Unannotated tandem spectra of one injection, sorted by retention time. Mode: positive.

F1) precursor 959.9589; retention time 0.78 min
[
[337.097,277]
[339.932,487]
[503.049,319]
[545.954,445]
[616.744,344]
[667.015,311]
[786.261,378]
[843.961,277]
[957.824,285]
[957.979,999]
]

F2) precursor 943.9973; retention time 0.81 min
[
[150.973,95]
[299.928,62]
[337.102,80]
[401.241,65]
[545.967,91]
[582.865,49]
[657.960,75]
[663.344,62]
[680.259,58]
[944.003,999]
]

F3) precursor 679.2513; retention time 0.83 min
[
[337.104,409]
[338.083,69]
[338.115,45]
[365.136,999]
[366.133,148]
]

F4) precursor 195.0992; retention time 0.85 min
[
[134.794,109]
[195.096,999]
]

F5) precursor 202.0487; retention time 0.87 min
[
[96.048,312]
[96.086,227]
[125.055,249]
[183.009,74]
[202.051,999]
]

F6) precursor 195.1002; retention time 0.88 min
[
[107.081,999]
[133.083,424]
[179.085,192]
[190.988,712]
]

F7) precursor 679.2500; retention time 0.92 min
[
[337.107,733]
[338.102,181]
[365.132,999]
[366.143,282]
[367.137,77]
]

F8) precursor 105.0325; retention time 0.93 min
[
[105.005,158]
[105.035,999]
[105.080,259]
]

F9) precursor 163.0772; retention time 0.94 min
[
[104.978,70]
[105.035,256]
[106.036,43]
[136.073,96]
[163.073,999]
]

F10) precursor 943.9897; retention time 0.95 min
[
[239.091,885]
[261.110,742]
[338.131,571]
[365.848,999]
[527.057,486]
[532.113,428]
[544.751,585]
[713.007,728]
[790.951,571]
[930.929,543]
]

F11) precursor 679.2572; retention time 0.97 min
[
[337.071,140]
[337.107,528]
[338.084,49]
[338.114,120]
[353.396,44]
[365.132,999]
[366.132,210]
[637.561,43]
]

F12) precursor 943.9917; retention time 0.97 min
[
[195.109,60]
[282.843,123]
[365.119,92]
[368.958,69]
[509.898,73]
[539.182,59]
[570.156,86]
[891.015,69]
[902.050,114]
[944.004,999]
]

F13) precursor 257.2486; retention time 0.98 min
[
[97.102,182]
[163.079,188]
[164.062,232]
[183.102,194]
[191.174,157]
[213.015,144]
[220.208,250]
[239.148,163]
[247.081,172]
[257.251,999]
]

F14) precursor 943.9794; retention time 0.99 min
[
[337.068,313]
[338.109,999]
[545.959,229]
[572.769,220]
[596.016,373]
[598.124,161]
[722.882,161]
[769.820,271]
[901.981,212]
]

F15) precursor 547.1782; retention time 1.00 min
[
[125.892,74]
[139.034,60]
[233.061,53]
[233.080,62]
[283.249,49]
[337.028,71]
[337.067,138]
[337.105,999]
[338.103,176]
[459.264,60]
]

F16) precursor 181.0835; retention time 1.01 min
[
[103.055,83]
[105.032,146]
[112.961,88]
[116.000,148]
[125.100,120]
[134.979,125]
[141.961,281]
[156.994,191]
[165.119,88]
[181.081,999]
]

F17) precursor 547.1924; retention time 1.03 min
[
[233.083,121]
[259.156,55]
[261.855,49]
[301.963,56]
[337.035,47]
[337.105,999]
[338.050,51]
[338.106,238]
[339.086,64]
[339.114,60]
]

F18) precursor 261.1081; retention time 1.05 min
[
[158.152,206]
[158.919,202]
[169.093,206]
[183.102,254]
[203.034,329]
[217.068,210]
[225.087,222]
[244.059,281]
[256.954,246]
[261.110,999]
]

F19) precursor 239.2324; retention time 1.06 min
[
[83.070,278]
[141.130,265]
[163.079,999]
[197.018,239]
[200.985,156]
[221.078,165]
[223.169,148]
[234.080,226]
]

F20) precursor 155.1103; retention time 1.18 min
[
[109.098,999]
]

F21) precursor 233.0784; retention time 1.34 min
[
[213.200,31]
[217.136,57]
[233.075,999]
]

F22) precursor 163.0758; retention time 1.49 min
[
[96.068,145]
[105.036,246]
[106.001,46]
[106.033,137]
[163.078,999]
]

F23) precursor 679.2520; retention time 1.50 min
[
[337.106,406]
[338.026,54]
[338.084,54]
[338.116,93]
[365.132,999]
[366.091,49]
[366.135,168]
]

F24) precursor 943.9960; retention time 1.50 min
[
[158.923,172]
[332.830,135]
[341.070,85]
[438.088,105]
[522.911,70]
[525.113,62]
[658.003,115]
[682.227,65]
[735.974,87]
[943.996,999]
]

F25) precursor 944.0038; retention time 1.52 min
[
[405.152,461]
[455.125,999]
[568.787,369]
[651.164,538]
[724.245,523]
[769.921,446]
[784.020,569]
[875.018,400]
[893.811,415]
[902.858,554]
]

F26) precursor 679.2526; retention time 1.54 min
[
[243.081,48]
[337.051,150]
[337.107,481]
[338.105,70]
[365.041,47]
[365.080,65]
[365.137,999]
[366.139,85]
[367.150,42]
]

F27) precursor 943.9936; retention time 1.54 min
[
[261.101,99]
[337.077,80]
[378.977,50]
[395.481,130]
[453.175,53]
[630.984,52]
[657.510,72]
[669.028,49]
[771.101,72]
[943.994,999]
]

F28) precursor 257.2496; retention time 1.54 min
[
[143.108,91]
[163.077,118]
[165.800,58]
[167.139,188]
[173.140,157]
[195.204,133]
[223.094,166]
[229.080,151]
[247.089,239]
[257.251,999]
]

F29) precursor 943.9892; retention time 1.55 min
[
[195.085,66]
[337.111,43]
[425.181,56]
[436.080,51]
[441.065,51]
[631.201,42]
[717.176,51]
[749.840,46]
[770.081,57]
[943.978,999]
]

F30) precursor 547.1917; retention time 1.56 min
[
[113.962,44]
[233.082,212]
[309.043,57]
[337.107,999]
[338.114,269]
[339.103,51]
[365.130,82]
[378.888,52]
]

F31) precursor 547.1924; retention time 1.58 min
[
[233.087,65]
[234.037,58]
[269.172,63]
[336.984,46]
[337.064,181]
[337.105,999]
[338.085,130]
[338.111,286]
[339.110,97]
[342.911,59]
]

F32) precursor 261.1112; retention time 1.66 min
[
[202.982,579]
[203.033,999]
[242.886,469]
[245.082,493]
]

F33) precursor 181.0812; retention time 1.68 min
[
[131.966,432]
[159.978,999]
]

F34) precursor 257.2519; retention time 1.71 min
[
[84.044,840]
[112.088,999]
[117.091,761]
[140.083,777]
[165.065,745]
[208.142,951]
[211.018,920]
[229.074,888]
[239.120,903]
[252.015,761]
]

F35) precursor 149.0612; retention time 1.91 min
[
[105.035,255]
[105.561,14]
[134.721,49]
[149.060,999]
]

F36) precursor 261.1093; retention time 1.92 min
[
[105.040,129]
[202.041,105]
[229.060,234]
[245.073,88]
[247.086,105]
[257.142,93]
[261.112,999]
]

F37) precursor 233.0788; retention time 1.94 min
[
[165.161,37]
[175.022,72]
[179.108,47]
[215.011,61]
[215.053,46]
[233.079,999]
]

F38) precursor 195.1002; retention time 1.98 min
[
[177.111,85]
[195.101,999]
]

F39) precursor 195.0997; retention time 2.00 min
[
[105.036,102]
[195.097,999]
]

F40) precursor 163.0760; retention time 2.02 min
[
[105.034,343]
[118.054,108]
[163.079,999]
]

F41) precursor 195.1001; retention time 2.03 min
[
[144.904,31]
[195.099,999]
]

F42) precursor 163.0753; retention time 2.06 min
[
[105.008,178]
[105.038,999]
]

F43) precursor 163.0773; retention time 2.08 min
[
[105.031,202]
[163.077,999]
]

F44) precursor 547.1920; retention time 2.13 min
[
[131.973,42]
[228.885,64]
[233.070,203]
[234.079,125]
[269.014,50]
[277.919,44]
[337.102,999]
[338.067,65]
[338.108,362]
[339.124,44]
]

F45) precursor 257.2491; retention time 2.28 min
[
[85.101,999]
[188.024,517]
[199.059,364]
[220.227,611]
[229.069,446]
[234.121,635]
[239.158,470]
[241.140,329]
[247.035,775]
[247.097,423]
]

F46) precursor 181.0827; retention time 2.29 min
[
[118.904,57]
[126.094,54]
[135.082,135]
[139.014,114]
[159.972,114]
[166.179,63]
[175.974,192]
[181.086,999]
]

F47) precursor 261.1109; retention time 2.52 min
[
[105.034,999]
[149.117,842]
[160.974,528]
[194.964,656]
[203.039,828]
[204.024,656]
[218.023,542]
[236.100,885]
[255.108,642]
]

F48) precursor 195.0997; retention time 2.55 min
[
[105.062,88]
[195.099,999]
]

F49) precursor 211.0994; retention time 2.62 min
[
[97.030,284]
[105.034,999]
[149.036,173]
[149.060,930]
[188.978,76]
[192.094,274]
[193.123,146]
[195.126,225]
]

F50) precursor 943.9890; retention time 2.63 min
[
[337.039,111]
[377.884,104]
[438.754,97]
[579.031,104]
[605.027,109]
[633.958,109]
[637.925,143]
[670.888,111]
[691.375,106]
[944.003,999]
]

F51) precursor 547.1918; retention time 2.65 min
[
[179.005,65]
[232.987,60]
[233.081,135]
[287.029,49]
[337.103,999]
[338.111,226]
[339.108,41]
[365.132,44]
[492.087,54]
[538.517,41]
]

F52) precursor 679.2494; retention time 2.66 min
[
[337.105,591]
[338.113,107]
[365.137,999]
[366.135,228]
[367.141,45]
]

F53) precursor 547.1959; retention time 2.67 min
[
[233.076,214]
[235.114,48]
[265.145,50]
[337.008,52]
[337.103,999]
[338.105,199]
[347.214,42]
]

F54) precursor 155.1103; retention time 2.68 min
[
[91.054,269]
[93.065,205]
[109.104,999]
[110.101,141]
[119.090,333]
[131.981,107]
[137.095,226]
[146.029,205]
]

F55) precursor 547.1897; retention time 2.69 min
[
[233.078,267]
[234.080,42]
[337.105,999]
[338.037,43]
[338.114,206]
[339.131,40]
[348.012,41]
[511.166,48]
]

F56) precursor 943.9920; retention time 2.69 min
[
[150.969,787]
[319.920,560]
[446.855,666]
[452.120,620]
[489.767,545]
[501.896,681]
[675.188,651]
[705.031,575]
[718.068,999]
[940.997,590]
]

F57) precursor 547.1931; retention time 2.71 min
[
[163.080,41]
[233.077,159]
[337.106,999]
[338.093,136]
[365.107,42]
[457.100,45]
]

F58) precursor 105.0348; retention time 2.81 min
[
[95.051,168]
[105.035,999]
]

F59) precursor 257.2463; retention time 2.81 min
[
[90.066,163]
[163.080,227]
[185.996,234]
[233.061,189]
[238.220,157]
[239.096,154]
[239.117,131]
[239.143,186]
[247.082,221]
[257.250,999]
]

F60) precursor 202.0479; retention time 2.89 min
[
[133.911,90]
[137.087,204]
[160.960,194]
[199.024,256]
[202.050,999]
]

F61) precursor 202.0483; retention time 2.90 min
[
[93.075,107]
[202.047,999]
]

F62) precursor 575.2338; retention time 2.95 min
[
[261.102,202]
[262.106,96]
[337.108,567]
[338.109,116]
[365.085,118]
[365.141,999]
[366.119,188]
[366.143,124]
[392.946,104]
[393.279,116]
]

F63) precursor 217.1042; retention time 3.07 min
[
[105.038,270]
[183.091,205]
[195.044,298]
[197.026,218]
[198.085,218]
[200.084,330]
[201.142,226]
[215.009,226]
[215.033,362]
[217.102,999]
]

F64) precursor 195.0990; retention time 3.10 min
[
[131.085,94]
[195.102,999]
]

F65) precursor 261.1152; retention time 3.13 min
[
[105.036,100]
[123.120,107]
[195.961,38]
[247.091,65]
[261.112,999]
]

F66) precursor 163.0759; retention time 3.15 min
[
[105.005,119]
[105.033,523]
[106.035,106]
[119.087,109]
[163.073,999]
]

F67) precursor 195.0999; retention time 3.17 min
[
[179.114,87]
[195.098,999]
]

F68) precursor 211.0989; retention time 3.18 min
[
[105.004,106]
[105.019,108]
[105.035,347]
[123.042,153]
[148.998,97]
[149.060,999]
[160.028,83]
[167.022,119]
[167.100,182]
[188.948,128]
]

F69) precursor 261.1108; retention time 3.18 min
[
[105.013,654]
[105.038,999]
[203.022,468]
[208.153,740]
[229.083,493]
[235.045,148]
[235.073,962]
[252.279,210]
]

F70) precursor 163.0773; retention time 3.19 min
[
[105.017,317]
[105.035,468]
[163.073,999]
]

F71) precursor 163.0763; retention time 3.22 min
[
[105.029,762]
[108.956,297]
[126.100,260]
[163.079,999]
]

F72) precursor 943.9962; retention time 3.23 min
[
[337.117,137]
[394.733,116]
[421.105,108]
[495.051,129]
[503.015,116]
[517.021,132]
[567.190,140]
[636.921,105]
[780.816,111]
[944.005,999]
]

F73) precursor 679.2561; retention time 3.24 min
[
[337.105,516]
[338.098,90]
[365.135,999]
[366.141,214]
]

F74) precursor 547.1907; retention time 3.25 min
[
[217.079,53]
[233.075,133]
[234.082,63]
[247.084,59]
[318.102,52]
[330.207,50]
[337.109,999]
[338.047,45]
[338.106,189]
[339.110,75]
]

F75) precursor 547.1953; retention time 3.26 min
[
[233.073,100]
[337.103,999]
[338.077,59]
[338.110,179]
]

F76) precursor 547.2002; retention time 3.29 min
[
[233.081,120]
[234.086,43]
[337.105,999]
[338.108,157]
]

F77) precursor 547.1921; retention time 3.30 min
[
[233.071,103]
[337.033,87]
[337.106,999]
[338.103,200]
]

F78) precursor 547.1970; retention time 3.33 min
[
[233.080,128]
[337.106,999]
[338.113,217]
]

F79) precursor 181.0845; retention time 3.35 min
[
[157.966,269]
[181.084,999]
]

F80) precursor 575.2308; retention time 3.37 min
[
[261.115,483]
[324.925,143]
[337.001,143]
[337.033,132]
[337.101,853]
[364.937,140]
[365.091,191]
[365.137,999]
[366.144,365]
[400.119,135]
]

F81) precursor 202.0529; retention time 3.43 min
[
[97.994,740]
[101.061,999]
[158.976,851]
[168.022,592]
[199.030,666]
]

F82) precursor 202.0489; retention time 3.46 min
[
[106.108,34]
[173.117,245]
[179.000,129]
[180.057,118]
[185.086,110]
[202.051,999]
]

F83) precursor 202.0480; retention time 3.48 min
[
[95.020,113]
[148.123,81]
[157.118,87]
[168.028,194]
[177.883,75]
[182.948,89]
[183.082,71]
[196.945,73]
[202.051,999]
]

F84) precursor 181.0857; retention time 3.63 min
[
[93.070,135]
[142.972,195]
[159.970,310]
[181.084,999]
]

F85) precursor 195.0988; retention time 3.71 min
[
[135.041,44]
[172.967,47]
[195.098,999]
]

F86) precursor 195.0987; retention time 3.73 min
[
[89.056,74]
[159.119,42]
[195.098,999]
]

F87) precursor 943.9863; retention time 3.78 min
[
[337.111,149]
[358.425,127]
[358.947,127]
[421.114,131]
[478.129,131]
[506.934,158]
[537.109,151]
[596.660,136]
[627.064,124]
[943.989,999]
]

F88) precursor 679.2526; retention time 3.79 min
[
[337.106,568]
[338.104,116]
[365.136,999]
[366.142,223]
]

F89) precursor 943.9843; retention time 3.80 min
[
[296.125,591]
[367.137,999]
[369.120,500]
[407.094,671]
[502.771,591]
[518.937,526]
[630.828,460]
[699.224,513]
[858.826,539]
[881.067,486]
]

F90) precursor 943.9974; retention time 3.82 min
[
[217.067,156]
[317.209,151]
[337.099,118]
[365.125,120]
[398.829,137]
[421.113,116]
[445.896,128]
[731.101,142]
[901.920,139]
[944.001,999]
]

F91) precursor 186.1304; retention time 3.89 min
[
[128.099,318]
[144.144,248]
[145.075,252]
[145.102,389]
[151.057,217]
[163.114,999]
[163.942,239]
[167.050,212]
[182.123,274]
[186.133,858]
]

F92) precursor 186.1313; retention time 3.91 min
[
[109.066,192]
[127.093,208]
[145.089,182]
[145.108,172]
[163.116,644]
[164.123,182]
[171.053,312]
[180.018,192]
[181.121,182]
[186.130,999]
]

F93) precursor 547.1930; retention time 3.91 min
[
[233.073,111]
[337.104,999]
[338.080,55]
[338.113,248]
[339.123,43]
]

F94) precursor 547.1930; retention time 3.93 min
[
[233.073,181]
[337.009,93]
[337.104,999]
[338.107,244]
]

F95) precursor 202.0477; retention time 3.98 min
[
[133.000,126]
[146.963,121]
[183.139,128]
[202.050,999]
]

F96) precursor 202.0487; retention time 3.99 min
[
[105.036,140]
[111.905,36]
[163.121,36]
[167.061,102]
[202.052,999]
]

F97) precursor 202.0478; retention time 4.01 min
[
[137.141,184]
[202.050,999]
]

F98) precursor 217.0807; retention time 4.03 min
[
[105.034,999]
[155.979,538]
[197.014,418]
[199.137,427]
[215.025,487]
]

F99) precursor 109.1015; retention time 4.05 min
[
[86.991,366]
[109.099,999]
]

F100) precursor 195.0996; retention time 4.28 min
[
[194.158,134]
[195.005,115]
[195.034,207]
[195.064,207]
[195.095,999]
]

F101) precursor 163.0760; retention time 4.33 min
[
[105.032,196]
[106.041,142]
[163.073,999]
]

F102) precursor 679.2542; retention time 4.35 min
[
[337.106,819]
[338.112,142]
[339.104,44]
[365.135,999]
[366.140,320]
[367.145,85]
]

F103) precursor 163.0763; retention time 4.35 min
[
[105.034,500]
[163.077,999]
]

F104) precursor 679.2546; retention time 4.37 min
[
[337.106,515]
[338.109,87]
[365.138,999]
[366.139,206]
[367.148,44]
]

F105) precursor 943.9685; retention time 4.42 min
[
[337.119,102]
[365.028,135]
[424.685,109]
[425.184,111]
[461.678,142]
[589.934,126]
[627.031,126]
[676.922,109]
[870.759,124]
[943.974,999]
]

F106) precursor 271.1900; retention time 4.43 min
[
[211.054,90]
[217.189,88]
[221.075,101]
[229.210,79]
[247.087,129]
[255.034,101]
[255.163,77]
[255.229,151]
[265.162,72]
[271.186,999]
]

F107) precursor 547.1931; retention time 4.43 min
[
[113.962,51]
[133.966,74]
[232.290,47]
[233.041,40]
[233.076,127]
[235.060,68]
[334.988,59]
[337.104,999]
[338.114,243]
[468.249,44]
]

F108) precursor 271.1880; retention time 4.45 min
[
[211.214,186]
[229.242,151]
[231.104,170]
[233.917,170]
[247.081,190]
[271.186,999]
]

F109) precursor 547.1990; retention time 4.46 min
[
[179.181,40]
[194.836,41]
[233.036,84]
[233.079,46]
[336.965,53]
[337.030,114]
[337.105,999]
[338.114,220]
[408.046,50]
[523.100,41]
]

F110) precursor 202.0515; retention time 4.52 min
[
[110.066,152]
[147.108,250]
[178.964,187]
[186.097,183]
[195.015,70]
[202.050,999]
]

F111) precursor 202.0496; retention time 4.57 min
[
[84.019,72]
[87.029,180]
[119.954,175]
[143.008,141]
[159.126,178]
[173.122,114]
[202.049,999]
]

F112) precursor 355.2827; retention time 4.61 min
[
[109.096,110]
[233.070,153]
[239.228,32]
[248.077,78]
[331.224,194]
[353.136,142]
[355.283,999]
]

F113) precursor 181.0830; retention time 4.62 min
[
[97.968,220]
[107.093,688]
[144.884,220]
[159.970,999]
]

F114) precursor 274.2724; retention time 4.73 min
[
[204.987,57]
[215.028,58]
[257.251,80]
[274.270,999]
]

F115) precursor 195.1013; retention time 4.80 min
[
[194.037,95]
[194.122,119]
[195.047,206]
[195.100,999]
[195.166,38]
]

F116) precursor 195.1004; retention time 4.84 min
[
[152.884,200]
[171.957,193]
[178.069,165]
[178.782,38]
[195.098,999]
]

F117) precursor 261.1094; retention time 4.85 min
[
[123.045,999]
[141.094,536]
[203.035,780]
[215.015,426]
[217.020,511]
[233.068,572]
[252.096,292]
]

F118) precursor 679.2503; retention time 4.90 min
[
[337.105,731]
[338.109,113]
[365.135,999]
[366.138,207]
]

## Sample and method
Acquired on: maXis
Preparation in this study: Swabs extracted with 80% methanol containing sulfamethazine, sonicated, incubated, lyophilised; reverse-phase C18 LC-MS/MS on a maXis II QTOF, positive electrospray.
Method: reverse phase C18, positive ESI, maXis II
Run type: pooled QC
Title: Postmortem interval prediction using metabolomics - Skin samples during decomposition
